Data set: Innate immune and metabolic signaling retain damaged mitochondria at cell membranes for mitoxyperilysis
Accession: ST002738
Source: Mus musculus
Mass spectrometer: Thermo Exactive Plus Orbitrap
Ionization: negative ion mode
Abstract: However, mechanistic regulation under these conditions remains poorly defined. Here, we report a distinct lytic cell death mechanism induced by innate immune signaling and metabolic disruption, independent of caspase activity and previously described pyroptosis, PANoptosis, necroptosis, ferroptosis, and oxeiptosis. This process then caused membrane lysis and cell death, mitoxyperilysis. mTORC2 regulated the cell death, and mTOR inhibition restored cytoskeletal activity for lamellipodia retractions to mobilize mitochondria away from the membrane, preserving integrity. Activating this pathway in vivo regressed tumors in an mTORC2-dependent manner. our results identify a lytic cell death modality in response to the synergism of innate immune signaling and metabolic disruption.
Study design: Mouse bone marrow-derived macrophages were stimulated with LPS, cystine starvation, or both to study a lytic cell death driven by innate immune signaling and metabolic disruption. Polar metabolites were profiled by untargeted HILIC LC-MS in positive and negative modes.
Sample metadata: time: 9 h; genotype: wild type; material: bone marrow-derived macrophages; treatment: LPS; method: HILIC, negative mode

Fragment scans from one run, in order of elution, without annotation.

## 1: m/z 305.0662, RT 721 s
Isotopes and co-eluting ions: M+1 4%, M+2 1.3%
ions <- data.frame(Mz = c(62.8983, 134.0475, 135.0446, 135.0507, 151.1462, 155.9029, 173.9935, 212.9592, 238.1824, 245.2654, 286.2463),
  abundance = c(113, 1000, 264, 726, 124, 146, 143, 139, 149, 144, 177))

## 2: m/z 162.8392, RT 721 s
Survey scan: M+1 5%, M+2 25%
ions <- data.frame(Mz = c(119.0503, 136.0405, 162.8390),
  abundance = c(11, 14, 1000))

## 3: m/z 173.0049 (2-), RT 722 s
ions <- data.frame(Mz = c(58.0293, 59.6635, 64.1507, 78.1118, 78.6710, 81.3466, 84.0455, 85.0294, 86.0610, 86.4216, 87.0643, 95.5419, 97.0659, 99.0090, 104.6030, 111.0817, 121.1658, 129.0754, 129.0916, 131.0542, 131.9298, 134.2180, 135.0314, 136.8630, 138.8603, 140.8948, 154.9478, 155.0547),
  abundance = c(44, 25, 25, 26, 24, 30, 33, 44, 152, 26, 153, 27, 70, 29, 30, 134, 30, 172, 32, 57, 27, 26, 1000, 55, 41, 27, 152, 44))

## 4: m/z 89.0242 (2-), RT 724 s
ions <- data.frame(Mz = c(71.0135, 87.0086, 89.0243),
  abundance = c(28, 15, 1000))

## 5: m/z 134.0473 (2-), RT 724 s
ions <- data.frame(Mz = c(92.0253, 107.0363, 134.0473),
  abundance = c(62, 57, 1000))

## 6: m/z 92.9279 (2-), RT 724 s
ions <- data.frame(Mz = c(91.6332, 92.9279, 93.0345),
  abundance = c(6, 1000, 148))

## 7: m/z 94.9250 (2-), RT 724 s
ions <- data.frame(Mz = c(76.9697, 79.9571, 94.9250),
  abundance = c(23, 730, 1000))

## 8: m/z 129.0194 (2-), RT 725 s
ions <- data.frame(Mz = c(85.0293, 129.0194),
  abundance = c(1000, 95))

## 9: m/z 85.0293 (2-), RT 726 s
ions <- data.frame(Mz = c(61.4646, 78.6557, 85.0293, 97.7242),
  abundance = c(7, 7, 1000, 7))

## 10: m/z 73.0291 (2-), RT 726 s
ions <- data.frame(Mz = c(73.0291),
  abundance = c(1000))

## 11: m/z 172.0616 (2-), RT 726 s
ions <- data.frame(Mz = c(58.0293, 69.0342, 70.0295, 71.0498, 72.0451, 84.0453, 86.0610, 110.0613, 112.0404, 128.0718, 130.0510, 134.8655, 136.8631, 154.0511, 172.0617),
  abundance = c(414, 104, 11, 38, 80, 256, 1000, 97, 62, 713, 281, 112, 145, 247, 611))

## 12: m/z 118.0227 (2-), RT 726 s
ions <- data.frame(Mz = c(73.0291, 74.0325, 100.0122, 118.0228),
  abundance = c(359, 1000, 130, 449))

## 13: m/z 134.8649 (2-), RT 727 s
ions <- data.frame(Mz = c(65.0140, 92.0253, 133.0156, 134.8655),
  abundance = c(27, 1000, 15, 531))

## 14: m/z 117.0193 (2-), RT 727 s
ions <- data.frame(Mz = c(73.0291, 99.0088, 117.0194),
  abundance = c(1000, 106, 325))

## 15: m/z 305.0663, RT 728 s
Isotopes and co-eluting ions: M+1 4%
ions <- data.frame(Mz = c(60.9358, 81.9641, 82.8954, 83.8670, 86.0339, 99.9233, 113.0896, 129.0956, 134.0474, 135.0507),
  abundance = c(163, 176, 172, 186, 154, 165, 188, 187, 455, 1000))

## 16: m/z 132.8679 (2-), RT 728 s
ions <- data.frame(Mz = c(132.8680, 132.9002, 133.0508),
  abundance = c(1000, 13, 7))

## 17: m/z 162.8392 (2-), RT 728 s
ions <- data.frame(Mz = c(119.0500, 120.0398, 136.0402, 162.8392),
  abundance = c(8, 13, 7, 1000))

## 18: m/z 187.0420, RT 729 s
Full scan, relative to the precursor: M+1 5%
ions <- data.frame(Mz = c(71.0135, 115.0209, 125.0973, 187.0421),
  abundance = c(20, 338, 11, 1000))

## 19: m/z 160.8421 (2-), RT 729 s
ions <- data.frame(Mz = c(57.0340, 59.0133, 99.0451, 101.0244, 160.8423),
  abundance = c(19, 8, 27, 7, 1000))

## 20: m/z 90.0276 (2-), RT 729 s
ions <- data.frame(Mz = c(72.0168, 88.0120, 90.0277),
  abundance = c(28, 19, 1000))

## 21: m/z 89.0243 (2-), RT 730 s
ions <- data.frame(Mz = c(71.0135, 87.0086, 89.0243),
  abundance = c(24, 15, 1000))

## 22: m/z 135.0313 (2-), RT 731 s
ions <- data.frame(Mz = c(92.0253, 135.0314),
  abundance = c(381, 1000))

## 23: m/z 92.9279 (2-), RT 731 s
ions <- data.frame(Mz = c(92.9280, 93.0345),
  abundance = c(1000, 139))

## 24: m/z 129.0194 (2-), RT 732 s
ions <- data.frame(Mz = c(85.0293, 129.0195),
  abundance = c(1000, 101))

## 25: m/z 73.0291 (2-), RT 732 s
ions <- data.frame(Mz = c(55.0183, 73.0291),
  abundance = c(5, 1000))

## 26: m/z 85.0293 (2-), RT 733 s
ions <- data.frame(Mz = c(78.5862, 85.0293, 95.4845, 99.4486, 102.4866),
  abundance = c(5, 1000, 6, 5, 6))

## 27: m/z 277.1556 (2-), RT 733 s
ions <- data.frame(Mz = c(91.0552, 118.0663, 130.0874, 131.0502, 141.1035, 167.0827, 216.1395, 277.1558),
  abundance = c(539, 14, 1000, 17, 724, 24, 143, 930))

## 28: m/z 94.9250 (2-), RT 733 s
ions <- data.frame(Mz = c(76.9697, 79.9571, 94.9251),
  abundance = c(22, 868, 1000))

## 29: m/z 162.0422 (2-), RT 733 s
ions <- data.frame(Mz = c(119.0364, 120.0204, 144.0315, 162.0423),
  abundance = c(379, 26, 7, 1000))

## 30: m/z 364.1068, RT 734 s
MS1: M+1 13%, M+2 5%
ions <- data.frame(Mz = c(71.0135, 115.0209, 134.0474, 157.0315, 228.0563, 229.0525, 364.1079),
  abundance = c(38, 21, 171, 67, 20, 1000, 22))

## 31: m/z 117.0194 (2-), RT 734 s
ions <- data.frame(Mz = c(73.0291, 99.0088, 117.0194),
  abundance = c(1000, 103, 337))

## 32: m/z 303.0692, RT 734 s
ions <- data.frame(Mz = c(58.9695, 69.9456, 118.0858, 134.0474, 135.0507, 139.9415, 156.8390, 189.1830, 238.7257, 295.3302, 296.7642),
  abundance = c(166, 149, 194, 1000, 996, 197, 240, 206, 210, 294, 257))

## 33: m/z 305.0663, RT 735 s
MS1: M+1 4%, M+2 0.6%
ions <- data.frame(Mz = c(127.0326, 134.0474, 135.0449, 135.0507),
  abundance = c(153, 1000, 223, 885))

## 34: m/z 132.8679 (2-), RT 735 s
ions <- data.frame(Mz = c(115.0037, 132.8680),
  abundance = c(6, 1000))

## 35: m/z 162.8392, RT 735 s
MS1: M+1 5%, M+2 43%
ions <- data.frame(Mz = c(120.0397, 136.0401, 162.8392),
  abundance = c(15, 6, 1000))

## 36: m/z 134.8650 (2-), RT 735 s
ions <- data.frame(Mz = c(92.0253, 108.0397, 134.8655),
  abundance = c(86, 9, 1000))

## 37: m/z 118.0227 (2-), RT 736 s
ions <- data.frame(Mz = c(73.0291, 74.0325, 100.0122, 118.0228),
  abundance = c(344, 1000, 130, 426))

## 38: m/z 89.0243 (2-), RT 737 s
ions <- data.frame(Mz = c(71.0135, 87.0086, 89.0243),
  abundance = c(29, 23, 1000))

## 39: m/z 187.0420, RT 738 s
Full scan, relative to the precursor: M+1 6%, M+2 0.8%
ions <- data.frame(Mz = c(71.0134, 115.0209, 125.0975, 187.0421),
  abundance = c(20, 332, 5, 1000))

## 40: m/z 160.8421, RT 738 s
ions <- data.frame(Mz = c(57.0340, 59.0132, 99.0452, 101.0243, 160.8423),
  abundance = c(21, 6, 26, 7, 1000))

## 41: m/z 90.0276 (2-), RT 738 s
ions <- data.frame(Mz = c(72.0168, 88.0120, 90.0277),
  abundance = c(26, 17, 1000))

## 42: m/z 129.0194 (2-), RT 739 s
ions <- data.frame(Mz = c(85.0293, 129.0195),
  abundance = c(1000, 82))

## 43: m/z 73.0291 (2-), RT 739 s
ions <- data.frame(Mz = c(73.0292),
  abundance = c(1000))

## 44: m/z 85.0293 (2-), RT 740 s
ions <- data.frame(Mz = c(52.7157, 53.3045, 64.6608, 71.1664, 85.0293),
  abundance = c(6, 5, 5, 5, 1000))

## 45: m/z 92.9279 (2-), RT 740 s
ions <- data.frame(Mz = c(92.9280, 93.0346),
  abundance = c(1000, 131))

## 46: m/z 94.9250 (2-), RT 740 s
ions <- data.frame(Mz = c(76.9698, 79.9571, 94.9251),
  abundance = c(22, 807, 1000))

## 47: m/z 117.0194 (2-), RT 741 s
ions <- data.frame(Mz = c(73.0292, 99.0088, 117.0194),
  abundance = c(1000, 98, 308))

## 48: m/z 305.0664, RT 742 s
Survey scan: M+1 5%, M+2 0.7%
ions <- data.frame(Mz = c(61.0673, 79.9980, 131.0990, 134.0476, 135.0447, 135.0506, 200.9953, 236.0286),
  abundance = c(195, 230, 275, 1000, 261, 905, 255, 302))

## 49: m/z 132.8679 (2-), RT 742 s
ions <- data.frame(Mz = c(115.0037, 132.8680),
  abundance = c(6, 1000))

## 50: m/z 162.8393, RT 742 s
ions <- data.frame(Mz = c(119.0499, 120.0397, 136.0400, 162.8392),
  abundance = c(9, 24, 6, 1000))

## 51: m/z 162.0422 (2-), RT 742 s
ions <- data.frame(Mz = c(84.0453, 92.0253, 119.0364, 120.0204, 144.0315, 162.0423),
  abundance = c(6, 6, 361, 24, 8, 1000))
